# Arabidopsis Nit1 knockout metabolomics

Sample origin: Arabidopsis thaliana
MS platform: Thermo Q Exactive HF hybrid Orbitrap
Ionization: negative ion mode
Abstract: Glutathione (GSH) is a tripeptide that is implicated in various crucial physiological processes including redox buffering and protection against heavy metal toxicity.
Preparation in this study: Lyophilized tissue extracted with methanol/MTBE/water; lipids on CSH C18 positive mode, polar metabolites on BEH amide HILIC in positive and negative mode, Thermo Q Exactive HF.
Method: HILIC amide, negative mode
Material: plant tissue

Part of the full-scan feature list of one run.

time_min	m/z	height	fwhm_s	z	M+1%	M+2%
6.01	379.9426	7.0e5	3	-	-	-
6.01	196.9228	4.5e5	4	-	-	-
6.01	95.9512	2.8e5	3	-	-	-
6.02	527.0111	2.5e6	3	1	22	20
6.02	111.7633	1.8e6	3	-	-	-
6.02	111.7658	1.0e6	3	-	-	-
6.02	787.1353	9.6e5	4	1	40	-
6.02	545.0217	7.1e5	3	-	-	-
6.02	285.0012	5.1e5	2	-	-	-
6.02	895.1169	3.9e5	2	-	-	-
6.02	205.0437	3.2e5	3	-	-	-
6.02	112.0142	2.5e5	3	-	-	-
6.02	96.8715	2.5e5	2	-	-	-
6.02	576.1122	2.3e5	1	-	-	-
6.03	339.0342	3.9e5	4	-	-	-
6.03	372.0433	1.5e6	2	-	-	-
6.03	223.0406	2.2e5	2	-	-	-
6.04	339.1931	5.8e5	4	-	-	-
6.05	675.1061	4.9e5	2	-	-	-
6.06	231.9315	1.3e6	7	-	-	-
6.06	369.0828	8.8e5	5	1	23	-
6.06	430.0817	4.9e5	2	-	-	-
6.06	207.0296	3.8e5	7	-	-	-
6.06	187.9413	3.1e5	7	-	-	-
6.07	439.1613	3.0e5	3	-	-	-
6.07	469.2558	2.5e5	3	-	-	-
6.08	535.1464	4.1e5	4	1	26	-
6.08	132.8668	3.6e5	4	-	-	-
6.08	270.9770	3.0e5	2	-	-	-
6.09	129.0183	1.4e6	6	-	-	-
6.09	111.0076	5.6e5	5	-	-	-
6.09	323.0886	2.8e5	3	-	-	-
6.10	89.0232	4.6e5	4	-	-	-
6.11	361.1145	2.6e5	3	-	-	-
6.11	188.0348	2.5e5	3	1	11	-
6.11	338.9530	2.8e5	6	-	-	-
6.12	418.0854	6.7e5	2	1	19	-
6.12	133.0496	6.1e5	6	-	-	-
6.12	463.0494	4.3e5	2	-	-	-
6.12	701.1349	3.9e5	6	1	46	-
6.12	717.1095	2.7e5	10	-	-	-
6.14	99.0077	1.1e6	3	-	-	-
6.14	112.9868	5.6e5	14	-	-	-
6.15	89.0232	5.2e5	3	-	-	-
6.16	133.0496	7.1e5	3	-	-	-
6.16	149.0446	3.0e5	23	-	-	-
6.16	124.9829	2.7e5	3	-	-	-
6.16	103.0025	2.4e5	20	-	-	-
6.17	341.1244	1.2e6	4	1	15	-
6.17	345.1095	4.1e5	3	1	19	-
6.18	91.0025	2.1e6	31	-	-	-
6.18	500.1571	6.2e5	3	1	28	4
6.19	267.0740	2.4e5	3	-	-	-
6.19	111.0076	7.5e5	8	-	-	-
6.19	89.0232	5.2e5	4	-	-	-
6.19	373.1506	5.0e5	5	1	13	-
6.19	440.0242	3.1e5	15	-	-	-
6.20	523.1482	2.8e5	3	-	-	-
6.21	85.0283	3.7e5	9	-	-	-
6.22	217.0351	8.1e5	4	1	8	-
6.22	357.1196	5.9e5	3	1	20	-
6.24	151.0392	4.6e5	3	1	11	-
6.24	195.0291	3.7e5	3	-	-	-
6.25	236.0047	3.1e6	29	1	8	-
6.25	338.0887	2.7e6	2	1	22	-
6.25	129.0183	2.1e6	15	1	5	-
6.25	223.0247	1.9e6	23	1	12	-
6.25	142.9976	1.9e6	31	-	-	-
6.25	99.0076	1.9e6	3	-	-	-
6.25	191.0192	1.8e6	19	1	7	-
6.25	678.1691	1.8e6	3	-	-	-
6.25	533.1453	1.6e6	2	1	18	-
6.25	401.0844	1.6e6	2	1	14	-
6.25	111.0076	1.0e6	18	-	-	-
6.25	534.1292	9.4e5	2	-	-	-
6.25	133.0496	8.5e5	6	-	-	-
6.25	386.0768	7.7e5	2	1	12	-
6.25	89.0232	7.3e5	7	-	-	-
6.25	179.0555	6.6e5	18	1	9	-
6.25	242.0518	6.0e5	17	-	-	-
6.25	132.8668	5.9e5	11	-	-	-
6.25	115.0025	5.9e5	3	-	-	-
6.25	384.0941	5.5e5	2	1	14	-
6.25	133.0132	5.2e5	10	-	-	-
6.25	134.8640	4.3e5	39	-	-	-
6.25	116.9274	4.1e5	16	-	-	-
6.25	85.0283	3.9e5	14	-	-	-
6.25	215.0325	3.8e5	17	-	-	-
6.25	556.1115	3.2e5	3	1	32	-
6.25	339.0480	3.1e5	3	-	-	-
6.25	145.0133	2.8e5	12	-	-	-
6.25	407.0601	2.7e5	17	-	-	-
6.25	117.0182	2.7e5	15	-	-	-
6.25	87.0075	2.7e5	34	-	-	-
6.25	63.5035	2.5e5	29	-	-	-
6.25	279.0272	2.4e5	2	-	-	-
6.25	251.0675	2.4e5	3	-	-	-
6.25	374.0650	2.3e5	2	-	-	-
6.25	339.1094	2.2e5	6	1	12	-
6.25	325.0781	2.2e5	28	-	-	-
6.25	113.0233	2.2e5	20	-	-	-
6.25	572.0858	2.1e5	3	1	27	-
6.25	335.1354	2.1e5	2	-	-	-
6.26	283.1037	2.5e6	3	1	11	-
6.28	398.0216	6.5e5	3	1	14	-
6.28	675.1066	3.9e5	3	1	29	-
6.29	535.1467	1.8e6	4	1	27	7
6.31	349.0416	6.4e5	2	1	11	-
6.31	506.1200	5.6e5	2	1	21	11
6.31	309.0620	5.2e5	4	1	15	-
6.31	132.8668	4.8e5	2	-	-	-
6.31	193.0501	3.6e5	4	1	13	-
6.32	112.9867	4.7e5	4	1	7	-
6.32	112.9845	4.0e5	2	1	8	-
6.33	391.1000	7.3e5	3	1	16	-
6.33	374.1097	6.4e5	3	1	18	-
6.33	116.9274	3.3e5	5	-	-	-
6.33	166.0502	3.2e5	3	-	-	-
6.33	668.1850	3.1e5	2	1	42	-
6.33	99.0076	1.4e6	8	-	-	-
6.33	361.1146	2.5e5	2	1	15	-
6.34	808.2328	5.7e5	2	1	39	-
6.35	531.1474	1.8e6	3	1	24	7
6.35	514.1572	1.8e6	2	1	24	6
6.35	468.1515	7.8e5	2	1	25	-
6.35	504.1287	6.7e5	3	1	22	-
6.35	100.9324	4.2e5	6	-	-	-
6.38	129.0183	1.3e6	2	-	-	-
6.38	112.9867	5.1e5	4	-	-	-
6.38	139.9836	4.5e5	3	-	-	-
6.38	427.1978	2.3e5	2	-	-	-
6.38	255.0189	1.6e6	29	1	29	-
6.38	99.0076	1.4e6	4	-	-	-
6.38	568.1178	1.0e6	7	1	27	-
6.38	432.0457	3.4e5	2	-	-	-
6.39	617.2630	5.4e5	3	1	43	8
6.39	242.0154	2.2e5	29	-	-	-
6.41	132.8668	6.4e5	6	-	-	-
6.41	185.0311	6.0e5	8	1	6	-
6.42	291.0335	3.6e5	8	-	-	-
6.45	323.1351	1.5e6	2	1	13	-
6.45	384.1152	6.9e5	2	1	12	-
6.45	500.1572	3.5e5	3	1	32	-
6.46	144.0293	1.2e6	3	1	6	-
6.46	336.0577	7.3e5	3	1	14	-
6.46	175.0241	4.3e5	8	1	4	-
6.46	100.0028	4.2e5	9	-	-	-
6.46	89.0232	3.1e5	5	-	-	-
6.46	351.1201	2.3e5	2	-	-	-
6.46	99.0076	1.3e6	4	-	-	-
6.46	132.8668	6.1e5	18	-	-	-
6.46	112.9867	4.6e5	5	1	4	-
6.46	223.0973	2.8e5	3	-	-	-
6.46	115.0026	2.7e5	4	-	-	-
6.46	117.0182	2.1e5	13	-	-	-
6.48	162.8383	5.4e5	9	-	-	-
6.49	264.0879	2.4e5	4	-	-	-
6.51	129.0184	8.5e5	4	-	-	-
6.52	369.0830	4.9e5	3	1	20	-
6.53	146.9650	1.6e6	6	-	-	-
6.53	133.0496	9.5e5	9	1	6	-
6.53	424.0505	4.8e5	27	1	30	-
6.53	182.0313	3.9e5	5	-	-	-
6.53	404.0696	3.4e5	2	-	-	-
6.53	162.9391	2.4e5	12	-	-	-
6.53	119.9459	2.3e5	11	-	-	-
6.53	357.1408	2.1e5	2	-	-	-
6.54	247.0725	9.3e5	2	1	13	-
6.54	241.8990	8.4e5	5	-	-	-
6.54	310.0685	3.2e5	2	-	-	-
6.54	243.8992	2.2e5	5	-	-	-
6.55	285.0619	2.3e6	2	1	12	-
6.55	214.8797	2.0e6	8	1	2	30
6.55	168.8863	3.2e5	9	-	-	-
6.56	191.8545	3.9e5	3	-	-	-
6.56	222.8297	3.5e5	2	-	-	-
6.56	224.8268	3.2e5	2	-	-	-
6.56	143.8642	2.9e5	3	-	-	-
6.56	185.8651	2.6e5	3	-	-	-
6.57	141.8671	5.0e5	3	-	-	-
6.57	320.9594	5.2e5	2	-	-	-
6.57	351.8617	3.3e5	5	-	-	-
6.57	315.8848	3.0e5	5	-	-	-
6.58	96.9589	1.8e6	3	-	-	-
6.58	572.0613	9.0e5	2	1	22	23
6.58	123.0259	5.5e5	3	-	-	-
6.58	261.8926	3.2e5	4	-	-	-
6.58	219.8452	3.2e5	3	-	-	-
6.58	256.8222	3.1e5	3	-	-	-
6.58	123.0287	2.8e5	3	-	-	-
6.58	496.0978	2.8e5	3	-	-	-
6.58	241.0024	2.7e5	2	-	-	-
6.58	253.8270	2.6e5	3	-	-	-
6.58	297.8694	2.5e5	4	-	-	-
6.58	491.9024	2.1e5	4	-	-	-
6.59	205.8393	1.6e6	2	-	-	-
6.59	207.8364	1.3e6	2	-	-	-
6.59	85.0282	8.5e5	2	-	-	-
6.59	250.0943	7.3e5	3	-	-	-
6.59	181.8368	5.9e5	2	-	-	-
6.59	179.8398	5.3e5	2	-	-	-
6.59	215.8683	4.2e5	2	-	-	-
6.59	209.8335	3.7e5	2	-	-	-
6.59	196.8108	3.4e5	9	-	-	-
6.59	217.8653	3.2e5	1	-	-	-
6.59	119.9065	3.1e5	2	-	-	-
6.59	127.8691	3.1e5	3	-	-	-
6.59	125.8720	3.1e5	4	-	-	-
6.60	550.0630	5.1e5	2	1	13	44
6.60	250.0358	4.3e5	2	-	-	-
6.60	361.1873	3.5e5	1	-	-	-
6.60	353.8587	3.1e5	5	-	-	-
6.60	258.8192	2.7e5	4	1	14	29
6.60	317.8817	2.5e5	4	-	-	-
6.61	224.0644	2.8e6	4	1	7	4
6.61	92.9268	2.2e6	1	-	-	-
6.61	233.0302	2.2e6	5	-	-	-
6.61	158.8460	1.5e6	5	-	-	-
6.61	133.0132	8.8e5	4	-	-	-
6.61	247.0727	7.6e5	3	-	-	-
6.61	149.0234	5.6e5	4	-	-	-
6.61	170.8325	4.6e5	5	-	-	-
6.61	279.0514	4.5e5	2	-	-	-
6.61	208.0375	3.3e5	4	-	-	-
6.61	127.0390	3.1e5	5	-	-	-
6.61	168.8354	3.0e5	5	-	-	-
6.61	171.0292	2.7e5	4	-	-	-
6.61	163.0392	2.2e5	2	-	-	-
6.61	121.0284	2.2e5	4	-	-	-
6.61	229.0000	1.6e6	5	1	8	-
6.61	562.1342	5.2e5	4	1	30	40
6.61	526.1574	4.4e5	4	-	-	-
6.61	166.8324	4.1e5	7	-	-	-
6.62	337.1047	1.7e6	3	1	18	18
6.62	214.9962	8.9e5	5	1	7	-
6.62	156.8464	3.6e5	3	-	-	-
6.62	192.0226	3.3e5	5	-	-	-
6.62	373.0812	2.9e5	2	-	-	-
6.62	367.0941	2.8e5	2	-	-	-
6.62	477.2600	2.8e5	2	-	-	-
6.62	154.8492	2.7e5	4	-	-	-
6.62	84.7769	2.2e5	4	-	-	-
6.62	450.0578	2.1e5	2	-	-	-
6.63	134.8936	3.5e6	6	-	-	-
6.63	208.9343	2.5e6	3	-	-	-
6.63	112.9869	2.1e6	4	1	6	-
6.63	175.0241	2.1e6	4	1	7	-
6.63	71.0125	1.9e6	4	-	-	-
6.63	85.0283	1.7e6	4	1	3	-
6.63	96.9684	1.6e6	2	-	-	-
6.63	228.0373	1.3e6	4	-	-	-
6.63	136.8906	1.1e6	6	-	-	-
6.63	161.0447	1.1e6	15	-	-	-
6.63	70.9448	8.9e5	3	-	-	-
6.63	100.9325	8.3e5	14	-	-	-
6.63	161.8416	8.2e5	5	-	-	-
6.63	72.9418	7.7e5	3	-	-	-
6.63	226.0123	7.5e5	4	-	-	-
6.63	115.0024	7.0e5	3	-	-	-
6.63	185.0310	6.2e5	4	-	-	-
6.63	132.9453	6.2e5	2	-	-	-
6.63	83.0126	6.1e5	4	-	-	-
6.63	183.0154	6.0e5	4	-	-	-
6.63	215.0326	5.8e5	3	-	-	-
6.63	96.9209	5.7e5	4	-	-	-
6.63	217.0289	5.6e5	3	-	-	-
6.63	87.0075	5.2e5	4	-	-	-
6.63	135.8938	4.0e5	6	-	-	-
6.63	80.9736	3.8e5	3	-	-	-
6.63	166.8355	3.7e5	4	-	-	-
6.63	174.9463	3.6e5	3	-	-	-
6.63	144.9225	3.4e5	5	-	-	-
6.63	236.9296	2.8e5	3	-	-	-
6.63	228.9799	2.4e5	4	-	-	-
6.63	209.9339	2.4e5	2	-	-	-
6.63	132.8992	2.3e5	5	-	-	-
6.63	185.0217	2.1e5	2	-	-	-
6.63	228.9300	2.1e5	4	-	-	-
6.63	145.0133	7.2e5	5	-	-	-
6.63	389.1247	6.5e5	4	1	30	-
6.63	179.1071	4.9e5	4	-	-	-
6.63	233.0962	3.4e5	2	-	-	-
6.63	427.1613	2.7e5	4	-	-	-
6.63	168.8316	2.6e5	4	-	-	-
6.63	82.9529	2.1e5	3	-	-	-
6.64	94.9239	2.9e6	4	-	-	-
6.64	91.0025	1.8e6	5	-	-	-
6.64	210.9309	1.2e6	3	-	-	-
6.64	164.8386	1.1e6	4	-	-	-
6.64	147.0290	7.5e5	4	-	-	-
6.64	535.1464	7.2e5	3	1	33	-
6.64	101.0232	6.2e5	18	-	-	-
6.64	731.1973	6.2e5	2	1	43	49
6.64	245.0069	5.3e5	5	-	-	-
6.64	84.7678	4.3e5	4	-	-	-
6.64	286.9124	4.3e5	3	-	-	-
6.64	165.0396	3.1e5	4	-	-	-
6.64	194.9054	3.1e5	3	-	-	-
6.64	216.9934	2.8e5	4	-	-	-
6.64	215.0196	2.7e5	5	-	-	-
6.64	399.0936	2.6e5	2	-	-	-
6.64	427.0887	2.6e5	3	-	-	-
6.64	159.8443	2.6e5	4	-	-	-
6.64	181.0170	2.5e5	4	-	-	-
6.64	164.0471	2.4e5	4	-	-	-
6.64	146.0449	2.4e5	4	-	-	-
6.64	234.0337	2.3e5	4	-	-	-
6.64	216.0510	2.3e5	4	-	-	-
6.64	84.7694	2.2e5	5	-	-	-
6.64	115.9196	2.2e5	12	-	-	-
6.65	100.0028	2.7e6	4	-	-	-
6.65	72.9918	1.7e6	4	-	-	-
6.65	153.8677	1.6e6	7	-	-	-
6.65	89.0232	1.3e6	2	-	-	-
6.65	343.0673	1.2e6	3	1	21	-
6.65	108.9008	1.1e6	4	-	-	-
6.65	182.0313	1.1e6	4	-	-	-
6.65	117.0182	1.1e6	2	-	-	-
6.65	155.8648	1.0e6	7	-	-	-
6.65	110.8978	8.1e5	4	-	-	-
6.65	176.0743	6.2e5	2	-	-	-
6.65	161.0083	4.2e5	5	-	-	-
6.65	109.0284	2.9e5	2	-	-	-
6.65	183.0292	2.8e5	2	-	-	-
6.65	154.8679	2.4e5	7	-	-	-
6.65	247.0041	2.2e5	4	-	-	-
6.66	129.0185	2.2e6	3	1	10	-
6.66	221.0301	7.7e5	3	-	-	-
6.66	151.0603	4.6e5	4	-	-	-
6.66	775.1878	3.7e5	2	-	-	-
6.66	149.0447	3.7e5	3	-	-	-
6.66	221.9026	2.2e5	3	-	-	-
6.66	100.0028	3.0e6	4	-	-	-
6.66	259.8163	1.5e6	4	-	-	-
6.66	119.9459	4.3e5	3	-	-	-
6.66	116.9274	4.3e5	8	-	-	-
6.66	513.0892	3.9e5	4	-	-	-
6.66	297.8694	2.8e5	4	-	-	-
6.66	256.8220	2.7e5	4	-	-	-
6.66	341.0884	2.6e5	3	-	-	-
6.66	197.0662	2.6e5	3	-	-	-
6.66	351.8617	2.2e5	4	-	-	-
6.66	261.8133	2.1e5	4	-	-	-
6.66	219.8451	2.1e5	5	-	-	-
6.67	201.8016	2.2e6	5	-	-	-
6.67	205.8393	1.3e6	2	-	-	-
6.67	321.0386	1.3e6	3	1	15	35
6.67	207.8364	1.0e6	3	-	-	-
6.67	193.8151	9.4e5	4	-	-	-
6.67	208.0645	8.2e5	3	1	9	-
6.67	231.9315	7.5e5	3	-	-	-
6.67	181.8368	6.6e5	2	-	-	-
6.67	531.0998	6.4e5	3	-	-	-
6.67	179.8399	6.1e5	2	-	-	-
6.67	172.8418	4.9e5	4	-	-	-
6.67	174.8389	4.8e5	3	-	-	-
6.67	209.8335	4.4e5	2	-	-	-
6.67	146.9650	4.1e5	3	-	-	-
6.67	507.0999	2.9e5	2	-	-	-
6.67	299.8665	2.8e5	4	-	-	-
6.68	419.1101	6.3e5	3	1	24	-
6.69	100.0028	2.9e6	2	1	4	-
6.69	625.1423	8.9e5	2	1	29	-
6.69	445.9038	8.7e5	2	1	11	77
6.69	494.1344	6.4e5	2	1	19	-
6.69	108.0206	6.3e5	2	-	-	-
6.69	370.0395	6.0e5	3	1	13	-
6.69	71.2651	4.7e5	3	-	-	-
6.69	343.0204	4.2e5	2	-	-	-
6.69	459.0787	4.0e5	3	1	24	-
6.69	593.1136	4.0e5	2	-	-	-
6.69	384.9873	3.9e5	2	-	-	-
6.69	317.1244	3.6e5	3	-	-	-
6.69	152.0105	3.0e5	3	-	-	-
6.69	71.2663	2.7e5	3	-	-	-
6.69	449.8975	2.5e5	2	-	-	-
6.69	63.4593	2.4e5	2	-	-	-
6.69	609.0876	2.8e5	2	-	-	-
6.70	91.0025	1.9e6	10	-	-	-
6.70	187.8605	9.4e5	3	-	-	-
6.70	189.8575	5.3e5	3	-	-	-
6.70	358.9946	4.1e5	3	-	-	-
6.71	386.0136	6.6e5	2	1	14	-
6.71	162.9391	5.8e5	2	-	-	-
6.71	135.9199	4.9e5	2	-	-	-
6.71	108.9008	4.3e5	2	-	-	-
6.71	110.8978	3.1e5	2	-	-	-
6.72	142.9976	2.4e6	2	1	6	-
6.72	133.0496	1.7e6	3	1	6	-
6.72	369.0233	5.0e5	2	1	11	-
6.73	219.0144	6.1e5	5	-	-	-
6.73	145.9488	4.9e5	2	-	-	-
6.73	112.9869	3.2e5	2	-	-	-
6.73	463.0494	2.3e5	2	1	19	-
6.73	101.0232	3.1e5	12	1	5	-
6.73	129.0374	2.3e5	6	1	13	-
6.73	253.0022	2.2e5	2	-	-	-
6.75	203.0822	6.3e5	2	1	10	-
6.75	233.0779	4.4e5	4	1	10	-
6.75	287.0443	2.8e5	2	1	11	-
